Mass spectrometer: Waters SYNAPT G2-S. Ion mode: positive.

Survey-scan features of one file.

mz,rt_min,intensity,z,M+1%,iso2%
395.187,17.50,4.9e2,-,-,-
346.305,17.53,9.7e2,-,-,-
324.141,17.53,7.4e2,-,-,-
402.401,17.54,6.2e2,1,35,-
516.539,17.58,6.2e2,-,-,-
617.041,17.58,5.7e2,-,-,-
163.039,17.58,5.4e2,-,-,-
542.552,17.58,5.1e2,-,-,-
332.956,17.58,6.1e2,-,-,-
571.589,17.58,5.1e2,-,-,-
338.155,17.58,4.9e2,-,-,-
947.262,17.63,8.8e2,1,54,52
874.253,17.63,6.5e2,1,68,-
327.375,17.63,6.0e2,-,-,-
349.322,17.63,5.0e2,-,-,-
721.493,17.63,5.0e2,1,63,-
324.147,17.69,9.0e2,-,-,-
617.033,17.73,5.1e2,-,-,-
504.098,17.79,6.2e2,-,-,-
947.270,17.79,5.1e2,-,-,-
985.261,17.86,6.7e2,-,-,-
346.301,17.88,5.6e2,-,-,-
1059.286,17.94,5.6e2,-,-,-
985.252,17.95,7.9e2,-,-,-
516.233,17.98,7.0e2,-,-,-
947.263,18.01,5.7e2,1,61,-
180.099,18.02,4.9e2,-,-,-
710.199,18.09,6.0e2,-,-,-
488.500,18.12,5.8e2,-,-,-
388.383,18.18,5.5e2,-,-,-
519.129,18.21,5.0e2,-,-,-
1133.295,18.22,6.8e2,-,-,-
948.266,18.22,8.8e2,1,43,-
415.029,18.22,6.3e2,-,-,-
226.103,18.22,6.3e2,-,-,-
327.376,18.22,6.0e2,-,-,-
351.148,18.22,5.8e2,-,-,-
689.185,18.22,5.4e2,-,-,-
333.042,18.24,5.3e2,-,-,-
763.193,18.29,5.1e2,-,-,-
